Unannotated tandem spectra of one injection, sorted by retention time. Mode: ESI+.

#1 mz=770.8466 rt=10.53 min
m=158.964;h=0.13 m=184.077;h=0.08 m=193.088;h=0.08 m=200.949;h=0.13 m=226.952;h=1.00 m=227.946;h=0.08
m=244.970;h=0.08 m=294.938;h=0.16 m=336.928;h=0.10 m=362.926;h=0.33 m=430.915;h=0.27 m=452.855;h=0.08
m=467.907;h=0.09 m=498.911;h=0.12

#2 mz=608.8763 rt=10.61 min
m=135.005;h=0.28 m=144.937;h=0.21 m=160.963;h=0.20 m=200.952;h=1.00 m=200.994;h=0.18 m=202.985;h=0.17
m=244.989;h=0.19 m=249.152;h=0.22 m=326.273;h=0.21 m=336.923;h=0.29 m=339.150;h=0.22 m=377.268;h=0.18
m=378.916;h=0.21 m=606.388;h=0.18

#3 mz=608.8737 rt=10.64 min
m=135.002;h=0.16 m=158.965;h=0.25 m=200.951;h=1.00 m=202.965;h=0.19 m=213.013;h=0.16 m=266.966;h=0.15
m=268.935;h=0.16 m=270.866;h=0.17 m=270.978;h=0.15 m=299.067;h=0.15 m=336.947;h=0.20 m=379.145;h=0.14
m=406.327;h=0.17 m=430.918;h=0.15

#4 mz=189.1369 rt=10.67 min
m=106.057;h=0.12 m=120.969;h=0.17 m=121.047;h=0.15 m=134.097;h=1.00 m=134.117;h=0.14 m=135.102;h=0.27
m=146.094;h=0.22 m=149.119;h=0.51 m=158.093;h=0.12 m=159.086;h=0.20 m=160.118;h=0.14 m=172.111;h=0.14
m=173.104;h=0.12 m=175.095;h=0.11

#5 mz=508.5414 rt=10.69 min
m=158.965;h=0.11 m=182.898;h=0.09 m=246.118;h=0.14 m=256.257;h=0.10 m=271.315;h=0.13 m=285.295;h=0.10
m=309.138;h=0.12 m=327.234;h=0.10 m=372.164;h=0.09 m=380.173;h=0.09 m=409.184;h=0.09 m=415.216;h=0.10
m=506.309;h=0.10 m=508.544;h=1.00

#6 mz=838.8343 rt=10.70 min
m=123.043;h=0.17 m=158.969;h=0.25 m=226.951;h=1.00 m=250.886;h=0.18 m=362.925;h=0.84 m=362.964;h=0.18
m=399.054;h=0.19 m=430.909;h=0.75 m=432.948;h=0.16 m=442.918;h=0.18 m=566.888;h=0.35 m=676.845;h=0.17
m=770.749;h=0.16 m=836.707;h=0.17

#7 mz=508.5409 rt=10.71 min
m=107.970;h=0.07 m=158.970;h=0.07 m=167.003;h=0.07 m=195.096;h=0.07 m=200.955;h=0.08 m=201.087;h=0.08
m=226.955;h=0.07 m=239.956;h=0.07 m=244.976;h=0.07 m=256.251;h=0.07 m=336.135;h=0.08 m=371.171;h=0.07
m=419.326;h=0.06 m=508.545;h=1.00

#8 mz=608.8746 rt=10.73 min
m=129.983;h=0.16 m=131.990;h=0.14 m=200.952;h=1.00 m=200.985;h=0.15 m=221.149;h=0.18 m=226.952;h=0.36
m=252.875;h=0.22 m=268.951;h=0.15 m=270.981;h=0.26 m=272.000;h=0.13 m=336.924;h=0.16 m=562.607;h=0.14
m=573.340;h=0.17 m=593.728;h=0.17

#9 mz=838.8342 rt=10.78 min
m=158.963;h=0.32 m=226.952;h=1.00 m=266.980;h=0.13 m=294.937;h=0.47 m=336.934;h=0.14 m=340.033;h=0.12
m=362.926;h=0.56 m=404.920;h=0.12 m=429.849;h=0.12 m=430.911;h=0.57 m=457.181;h=0.18 m=498.915;h=0.38
m=566.884;h=0.12 m=577.179;h=0.15

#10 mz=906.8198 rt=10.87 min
m=226.949;h=1.00 m=243.940;h=0.20 m=265.956;h=0.22 m=294.937;h=0.33 m=362.926;h=0.32 m=393.302;h=0.19
m=396.878;h=0.18 m=416.165;h=0.19 m=430.910;h=0.68 m=437.878;h=0.22 m=498.897;h=0.66 m=540.890;h=0.20
m=566.881;h=0.28 m=634.867;h=0.21

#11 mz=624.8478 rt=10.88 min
m=129.990;h=0.19 m=200.953;h=0.53 m=216.922;h=0.57 m=218.922;h=0.19 m=226.950;h=1.00 m=247.127;h=0.16
m=251.248;h=0.17 m=305.176;h=0.20 m=311.294;h=0.18 m=336.929;h=0.19 m=340.352;h=0.33 m=352.900;h=0.38
m=421.914;h=0.18 m=621.566;h=0.19

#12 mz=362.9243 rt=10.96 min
m=90.975;h=0.30 m=158.962;h=0.92 m=159.970;h=0.25 m=162.018;h=0.29 m=193.006;h=0.27 m=223.128;h=0.30
m=226.948;h=0.32 m=230.059;h=1.00 m=231.061;h=0.32 m=232.058;h=0.54 m=233.167;h=0.28 m=240.056;h=0.35
m=263.159;h=0.34 m=361.192;h=0.37

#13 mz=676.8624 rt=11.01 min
m=129.963;h=0.19 m=131.118;h=0.14 m=136.052;h=0.20 m=198.954;h=0.13 m=198.979;h=0.14 m=200.950;h=1.00
m=226.951;h=0.17 m=233.213;h=0.14 m=270.983;h=0.25 m=336.926;h=0.40 m=337.929;h=0.22 m=341.090;h=0.14
m=404.905;h=0.26 m=581.878;h=0.16

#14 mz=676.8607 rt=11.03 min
m=158.964;h=0.18 m=200.954;h=0.58 m=226.951;h=0.26 m=245.107;h=0.14 m=294.935;h=0.13 m=336.926;h=0.83
m=339.875;h=0.15 m=348.960;h=0.17 m=404.911;h=1.00 m=408.037;h=0.14 m=430.896;h=0.23 m=472.899;h=0.37
m=540.885;h=0.13 m=676.856;h=0.13

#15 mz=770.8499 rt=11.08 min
m=150.131;h=0.13 m=158.016;h=0.12 m=158.964;h=0.21 m=200.955;h=0.12 m=226.952;h=1.00 m=227.952;h=0.18
m=242.922;h=0.12 m=294.938;h=0.24 m=362.926;h=0.59 m=366.423;h=0.12 m=430.916;h=0.24 m=431.913;h=0.12
m=530.848;h=0.13 m=670.596;h=0.15

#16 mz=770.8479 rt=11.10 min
m=135.000;h=0.10 m=158.965;h=0.24 m=226.953;h=1.00 m=280.915;h=0.09 m=294.938;h=0.18 m=297.926;h=0.11
m=362.926;h=0.23 m=363.959;h=0.11 m=371.159;h=0.09 m=380.744;h=0.13 m=412.856;h=0.10 m=430.920;h=0.40
m=432.931;h=0.10 m=498.913;h=0.14

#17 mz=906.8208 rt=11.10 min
m=216.911;h=0.20 m=226.952;h=0.55 m=362.923;h=0.86 m=401.045;h=0.17 m=428.929;h=0.21 m=429.894;h=0.19
m=430.915;h=1.00 m=431.919;h=0.24 m=438.182;h=0.18 m=498.904;h=0.56 m=499.917;h=0.22 m=568.876;h=0.18
m=634.883;h=0.25 m=666.844;h=0.19

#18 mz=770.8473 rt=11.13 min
m=158.962;h=0.21 m=191.103;h=0.08 m=226.950;h=1.00 m=227.957;h=0.08 m=234.903;h=0.07 m=294.941;h=0.30
m=359.875;h=0.08 m=362.927;h=0.19 m=363.931;h=0.10 m=430.919;h=0.10 m=498.893;h=0.10 m=498.920;h=0.10
m=506.875;h=0.08 m=710.469;h=0.08

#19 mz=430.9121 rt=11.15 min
m=90.977;h=0.28 m=109.108;h=0.18 m=129.988;h=0.15 m=135.007;h=0.16 m=151.133;h=0.17 m=158.965;h=1.00
m=202.093;h=0.16 m=226.951;h=0.51 m=240.046;h=0.15 m=250.846;h=0.16 m=293.038;h=0.16 m=311.288;h=0.20
m=343.322;h=0.15 m=393.296;h=0.17

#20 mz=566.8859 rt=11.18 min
m=90.977;h=0.10 m=158.964;h=0.90 m=159.960;h=0.13 m=162.941;h=0.09 m=218.132;h=0.10 m=226.952;h=1.00
m=227.952;h=0.21 m=252.870;h=0.10 m=260.069;h=0.12 m=265.949;h=0.12 m=363.944;h=0.09 m=465.223;h=0.10
m=532.293;h=0.09 m=565.308;h=0.10

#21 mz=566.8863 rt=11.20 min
m=129.986;h=0.10 m=158.964;h=0.75 m=173.015;h=0.09 m=183.062;h=0.09 m=209.081;h=0.10 m=226.951;h=1.00
m=227.959;h=0.15 m=228.947;h=0.08 m=237.116;h=0.09 m=298.314;h=0.09 m=362.927;h=0.09 m=497.384;h=0.11
m=499.370;h=0.10 m=564.592;h=0.12

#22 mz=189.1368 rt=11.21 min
m=105.074;h=0.19 m=129.057;h=0.13 m=134.096;h=1.00 m=135.098;h=0.34 m=147.094;h=0.19 m=148.115;h=0.16
m=149.119;h=0.82 m=150.118;h=0.26 m=158.101;h=0.13 m=161.100;h=0.13 m=171.089;h=0.10 m=174.128;h=0.13
m=175.145;h=0.11 m=176.134;h=0.11

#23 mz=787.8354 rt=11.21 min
m=129.990;h=0.19 m=134.097;h=0.22 m=226.949;h=1.00 m=243.943;h=0.48 m=362.922;h=0.28 m=378.908;h=0.32
m=425.285;h=0.24 m=430.892;h=0.33 m=446.883;h=0.31 m=515.895;h=0.23 m=528.901;h=0.19 m=583.906;h=0.19
m=672.792;h=0.21 m=784.619;h=0.20

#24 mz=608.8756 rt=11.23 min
m=123.045;h=0.17 m=129.986;h=0.13 m=134.999;h=0.18 m=158.963;h=0.12 m=161.024;h=0.14 m=200.952;h=1.00
m=201.952;h=0.11 m=201.975;h=0.11 m=221.985;h=0.11 m=227.958;h=0.15 m=336.937;h=0.13 m=465.275;h=0.11
m=593.734;h=0.12 m=607.331;h=0.13

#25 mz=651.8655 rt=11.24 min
m=150.126;h=0.20 m=158.964;h=0.56 m=226.953;h=1.00 m=243.938;h=0.23 m=245.114;h=0.20 m=251.120;h=0.21
m=265.959;h=0.22 m=308.237;h=0.19 m=310.927;h=0.27 m=313.137;h=0.22 m=548.881;h=0.26 m=570.372;h=0.23
m=580.449;h=0.22 m=640.378;h=0.20

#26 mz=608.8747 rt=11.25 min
m=135.001;h=0.20 m=197.973;h=0.11 m=200.953;h=1.00 m=226.951;h=0.14 m=227.961;h=0.13 m=230.979;h=0.11
m=243.941;h=0.11 m=265.960;h=0.15 m=284.274;h=0.13 m=307.200;h=0.12 m=336.930;h=0.16 m=404.910;h=0.13
m=413.267;h=0.17 m=606.439;h=0.13

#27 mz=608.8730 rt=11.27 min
m=129.989;h=0.24 m=132.987;h=0.15 m=135.004;h=0.22 m=158.957;h=0.25 m=177.094;h=0.20 m=200.953;h=1.00
m=243.773;h=0.19 m=265.961;h=0.19 m=268.939;h=0.17 m=270.983;h=0.28 m=282.328;h=0.15 m=336.931;h=0.22
m=337.027;h=0.17 m=541.225;h=0.16

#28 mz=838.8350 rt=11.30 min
m=135.002;h=0.20 m=158.963;h=0.27 m=216.926;h=0.21 m=226.952;h=1.00 m=294.939;h=0.47 m=362.928;h=0.71
m=363.924;h=0.18 m=364.278;h=0.18 m=369.883;h=0.18 m=379.870;h=0.23 m=382.306;h=0.17 m=430.914;h=0.84
m=498.904;h=0.45 m=566.887;h=0.23

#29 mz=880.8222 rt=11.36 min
m=135.005;h=0.20 m=200.946;h=0.20 m=218.916;h=0.26 m=226.951;h=1.00 m=270.986;h=0.20 m=294.946;h=0.20
m=336.921;h=0.29 m=404.916;h=0.40 m=472.907;h=0.30 m=476.947;h=0.21 m=540.883;h=0.35 m=542.921;h=0.20
m=680.212;h=0.22 m=786.846;h=0.20

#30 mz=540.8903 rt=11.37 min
m=130.991;h=0.11 m=135.005;h=0.36 m=182.113;h=0.12 m=197.973;h=0.11 m=200.953;h=1.00 m=200.986;h=0.10
m=216.914;h=0.12 m=226.952;h=0.11 m=270.981;h=0.18 m=293.133;h=0.15 m=329.160;h=0.13 m=340.162;h=0.12
m=357.985;h=0.12 m=371.163;h=0.11

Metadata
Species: Acropora yongei
Acquired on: maXis
Material: coral tissue extract
Extract: 70% methanol
Method: C18 UPLC, positive ESI, maXis Q-TOF
Study: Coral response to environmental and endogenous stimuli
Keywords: coral, bleaching, growth, ontogeny
Repository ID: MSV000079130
